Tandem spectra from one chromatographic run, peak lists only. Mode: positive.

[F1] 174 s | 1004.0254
943.987 : 100
84.080 : 26
945.002 : 20
945.976 : 17
685.093 : 11
535.884 : 11
233.073 : 10
935.296 : 10
946.018 : 10
657.066 : 9
557.234 : 9
640.778 : 8
565.898 : 8
825.456 : 8
384.184 : 8
930.490 : 7
329.947 : 6
945.317 : 6
968.593 : 6
462.950 : 6
516.210 : 4

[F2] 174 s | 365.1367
365.132 : 100
151.090 : 23
300.136 : 18
303.186 : 17
337.157 : 15
149.055 : 15
246.031 : 15
237.114 : 14
248.205 : 14
181.079 : 12
283.159 : 11
217.045 : 9
245.082 : 7

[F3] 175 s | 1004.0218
943.994 : 100
84.080 : 23
692.981 : 15
84.064 : 13
319.047 : 12
945.991 : 11
273.144 : 9
944.073 : 9
362.927 : 9
488.884 : 9
686.236 : 9
944.993 : 9
439.025 : 8
943.610 : 7
718.200 : 7
818.191 : 7
825.382 : 7
922.033 : 7
712.628 : 6
221.077 : 6
946.991 : 6
921.970 : 6
832.829 : 6
790.011 : 5
643.129 : 5
952.702 : 4

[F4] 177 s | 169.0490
169.049 : 100
151.096 : 38
148.026 : 17
128.029 : 14
141.061 : 14
142.054 : 10
123.083 : 6
109.026 : 5

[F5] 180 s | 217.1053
177.087 : 100
95.081 : 75
199.093 : 55
160.121 : 41
183.099 : 22
105.029 : 14

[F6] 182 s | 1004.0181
943.981 : 100
945.001 : 22
84.082 : 21
233.098 : 12
643.843 : 12
832.931 : 11
227.126 : 10
484.946 : 10
944.946 : 10
540.715 : 9
442.821 : 8
699.610 : 8
295.159 : 7
872.002 : 7
696.840 : 7
267.161 : 7
324.955 : 6
800.049 : 5
680.655 : 5
859.004 : 3
984.999 : 3
648.057 : 3
945.987 : 2

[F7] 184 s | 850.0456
808.002 : 100
850.046 : 40
675.986 : 23
809.003 : 23
563.974 : 9
339.948 : 8
299.933 : 8
695.991 : 7
319.934 : 7
460.988 : 7
291.915 : 6
431.965 : 6
372.978 : 6
501.026 : 6
315.984 : 6
583.967 : 6
680.740 : 5
643.978 : 5
766.969 : 5
301.888 : 5
311.184 : 5
639.251 : 5
452.948 : 5
471.958 : 5
484.193 : 5
230.920 : 5
296.123 : 5
523.951 : 5
411.950 : 4
175.989 : 4
451.952 : 4
527.954 : 4
328.974 : 4
693.988 : 4
228.910 : 4
234.959 : 4

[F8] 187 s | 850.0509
807.993 : 100
850.049 : 27
809.003 : 25
675.967 : 10
268.002 : 9
809.996 : 9
226.120 : 7
350.810 : 7
329.990 : 7
321.898 : 6
382.975 : 6
173.009 : 6
247.930 : 6
298.907 : 6
236.973 : 6
297.923 : 5
548.971 : 5
483.005 : 5
836.762 : 5
360.953 : 5
318.920 : 5
513.981 : 5
412.928 : 4
473.969 : 4
563.958 : 4
471.980 : 4
508.773 : 4
276.981 : 4
357.947 : 4
360.920 : 4
655.979 : 4
772.928 : 4
809.116 : 4
431.941 : 4
452.962 : 4
276.893 : 4

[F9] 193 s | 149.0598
149.058 : 100
113.061 : 17
106.074 : 9

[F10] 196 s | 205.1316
205.134 : 100
99.005 : 32
178.119 : 27
165.017 : 15
164.034 : 12

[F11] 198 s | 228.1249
149.058 : 100
211.094 : 45
105.033 : 11
100.072 : 10
209.148 : 9
150.065 : 9
153.123 : 8
121.105 : 7
101.061 : 5
164.029 : 4
212.096 : 4

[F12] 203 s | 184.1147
161.100 : 100
85.067 : 50
97.968 : 44
141.095 : 37
83.055 : 37
170.059 : 37
156.136 : 31
145.103 : 30
181.131 : 24
157.031 : 24
165.082 : 21
159.965 : 17
143.011 : 14
162.100 : 14

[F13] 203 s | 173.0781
173.078 : 100
155.068 : 23
151.101 : 20
150.014 : 20
149.934 : 17
126.092 : 15
170.958 : 13
133.831 : 9

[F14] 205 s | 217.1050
217.101 : 100
167.008 : 39
173.089 : 36
181.086 : 35
117.053 : 30
198.153 : 24
156.105 : 20
158.987 : 15

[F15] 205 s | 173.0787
173.080 : 100
81.065 : 27
140.072 : 14
133.925 : 14
157.081 : 13
90.904 : 13
155.100 : 13
156.042 : 13
167.953 : 12
165.072 : 9
127.038 : 5

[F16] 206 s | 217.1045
217.107 : 100
173.081 : 22
199.136 : 17
174.120 : 14
201.144 : 7
172.110 : 5

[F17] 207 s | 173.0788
173.081 : 100
95.088 : 19
97.067 : 19
104.009 : 15
132.000 : 14
111.048 : 13
100.076 : 12
150.015 : 10

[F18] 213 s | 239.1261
239.122 : 100
140.072 : 49
174.972 : 37
113.098 : 36
95.085 : 30
105.033 : 28
195.903 : 23

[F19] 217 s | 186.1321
163.113 : 100
186.128 : 94
121.067 : 34
167.129 : 29
164.119 : 29
167.064 : 24
125.064 : 24
170.126 : 23
153.054 : 22
169.082 : 21
125.088 : 19
169.119 : 18
167.103 : 7

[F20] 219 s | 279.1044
173.038 : 100
205.086 : 43
149.023 : 30
107.080 : 25
168.100 : 22
150.032 : 22
261.243 : 21
107.067 : 21
99.003 : 17
113.134 : 16
245.234 : 15
204.052 : 14
262.243 : 14
263.150 : 12
243.219 : 10
174.049 : 10
177.845 : 5
220.159 : 5

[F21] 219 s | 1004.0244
943.991 : 100
699.993 : 13
944.999 : 12
677.975 : 11
320.912 : 10
339.933 : 10
416.809 : 9
799.280 : 9
411.070 : 8
1000.129 : 8
806.778 : 7
263.120 : 7
350.951 : 6
979.245 : 6
445.257 : 5
844.053 : 5
655.057 : 5
946.011 : 5
438.996 : 4
610.144 : 3
948.894 : 3

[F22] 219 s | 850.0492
808.000 : 100
850.040 : 41
809.010 : 13
245.944 : 8
543.966 : 7
471.961 : 7
765.955 : 6
675.974 : 6
319.945 : 6
676.991 : 6
810.007 : 6
749.081 : 5
656.972 : 5
676.002 : 5
419.924 : 5
470.955 : 5
563.969 : 5
229.935 : 4
623.483 : 4
437.007 : 4
670.792 : 3
401.969 : 3
521.941 : 3
789.827 : 3
848.081 : 3
291.923 : 3
461.993 : 3
236.959 : 3
228.904 : 3
245.894 : 3
432.931 : 3
808.885 : 3
542.969 : 3
607.966 : 3
758.892 : 3
694.984 : 2

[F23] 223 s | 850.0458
807.996 : 100
850.046 : 24
675.976 : 20
808.996 : 18
245.935 : 11
583.967 : 9
543.963 : 9
321.928 : 8
391.925 : 7
269.933 : 7
676.988 : 6
250.916 : 6
237.978 : 6
306.781 : 6
584.961 : 6
225.108 : 5
232.938 : 5
809.991 : 5
340.936 : 5
548.999 : 5
348.981 : 5
265.018 : 5
595.026 : 5
346.973 : 5
449.963 : 5
694.003 : 5
519.229 : 5
635.959 : 5
205.050 : 4
363.038 : 4
810.556 : 4
227.926 : 4
563.973 : 4
232.913 : 4
451.951 : 4
593.954 : 4

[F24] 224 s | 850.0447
808.005 : 100
850.055 : 45
809.011 : 22
227.927 : 15
676.002 : 11
319.938 : 10
339.944 : 9
236.965 : 8
432.923 : 8
678.031 : 8
563.980 : 8
371.947 : 7
451.949 : 7
655.019 : 7
248.922 : 7
675.961 : 7
676.965 : 6
538.952 : 6
505.069 : 6
210.921 : 6
212.912 : 6
550.826 : 6
391.926 : 6
627.964 : 6
392.019 : 6
320.987 : 5
322.943 : 5
436.947 : 5
472.949 : 5
500.989 : 5
445.995 : 5
471.981 : 5
330.958 : 5
563.894 : 5
601.039 : 5
765.934 : 5

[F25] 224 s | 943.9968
943.988 : 100
325.986 : 17
644.015 : 16
396.095 : 13
234.883 : 12
229.105 : 10
485.774 : 9
420.923 : 9
223.094 : 8
259.054 : 8
511.127 : 8
533.101 : 7
97.103 : 7
320.983 : 6
435.976 : 6
545.950 : 5
429.071 : 3
920.289 : 3

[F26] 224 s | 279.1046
173.041 : 100
149.021 : 55
167.012 : 22
259.121 : 16
277.213 : 16
237.098 : 13
219.068 : 13
262.246 : 13
277.104 : 11
173.068 : 3

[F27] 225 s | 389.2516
389.252 : 100
327.233 : 19
311.194 : 18
387.209 : 17
205.960 : 13
209.113 : 13
345.231 : 13
353.202 : 12
370.974 : 12
345.189 : 11
276.042 : 10
372.300 : 9
194.938 : 6

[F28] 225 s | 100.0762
100.075 : 100
100.287 : 7
100.300 : 4

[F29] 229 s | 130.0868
130.087 : 100
102.093 : 32

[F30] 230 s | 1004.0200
943.996 : 100
944.996 : 31
480.491 : 14
627.280 : 14
281.894 : 13
819.245 : 11
283.106 : 10
260.109 : 9
962.501 : 9
947.008 : 8
715.212 : 8
871.508 : 8
944.150 : 7
922.020 : 7
341.155 : 6
572.268 : 6
617.372 : 6
909.860 : 6
723.116 : 6
383.973 : 5
905.892 : 5
704.472 : 5
831.741 : 5
606.875 : 4
718.797 : 4
875.800 : 3
606.110 : 3
942.045 : 3
223.102 : 3
548.577 : 3

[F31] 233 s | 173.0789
173.077 : 100
155.107 : 13
157.087 : 11
131.926 : 10

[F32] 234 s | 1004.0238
944.006 : 100
944.967 : 27
265.148 : 18
505.257 : 14
84.078 : 13
328.858 : 13
701.709 : 11
501.974 : 10
955.901 : 10
353.139 : 10
594.757 : 10
617.049 : 10
596.863 : 9
761.900 : 9
945.028 : 9
922.000 : 8
556.049 : 8
669.257 : 8
962.006 : 8
940.966 : 7
207.064 : 6
811.114 : 5
545.868 : 5
669.337 : 4
956.064 : 3

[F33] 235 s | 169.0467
169.050 : 100
151.098 : 38
81.065 : 25

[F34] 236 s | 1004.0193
943.980 : 100
944.992 : 31
243.147 : 22
84.085 : 21
172.124 : 20
724.873 : 17
552.116 : 16
254.108 : 14
693.992 : 12
340.154 : 11
931.319 : 11
351.232 : 11
946.438 : 9
1001.245 : 9
438.860 : 8
385.186 : 7
864.665 : 7
771.676 : 7
536.755 : 5
998.229 : 5
409.148 : 3

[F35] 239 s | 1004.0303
943.990 : 100
945.019 : 24
332.777 : 16
177.088 : 14
922.063 : 13
922.006 : 11
161.020 : 11
948.897 : 10
451.047 : 10
559.909 : 10
793.455 : 9
297.937 : 9
463.946 : 9
886.727 : 9
335.867 : 8
651.037 : 7
362.854 : 7
366.965 : 7
592.998 : 7
965.417 : 6
806.639 : 4

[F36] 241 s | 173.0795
173.079 : 100
150.011 : 26
103.081 : 14
149.940 : 8

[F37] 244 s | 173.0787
173.080 : 100

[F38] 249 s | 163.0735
163.077 : 100
151.054 : 28
135.080 : 17
120.900 : 13

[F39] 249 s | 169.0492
169.045 : 100
123.081 : 21
109.062 : 9
83.095 : 7

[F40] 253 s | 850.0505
808.004 : 100
850.040 : 64
808.990 : 18
451.957 : 9
228.909 : 7
319.937 : 7
635.977 : 6
163.081 : 6
493.043 : 6
563.985 : 6
808.164 : 6
329.974 : 5
247.933 : 5
655.980 : 5
695.969 : 5
246.931 : 5
677.999 : 5
299.928 : 5
395.162 : 5
583.993 : 5
808.099 : 5
359.954 : 5
434.956 : 5
340.926 : 5
807.870 : 5
472.944 : 4
343.116 : 4
349.980 : 4
804.133 : 4
579.978 : 4
328.962 : 4
445.010 : 4
297.931 : 4
765.964 : 4
482.842 : 4
175.991 : 4

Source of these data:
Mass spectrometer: maXis
Run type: blank
Data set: Colgate facial cleanser longitudinal study Skin samples
Tags: Facial cleanser, skin, temporal
MassIVE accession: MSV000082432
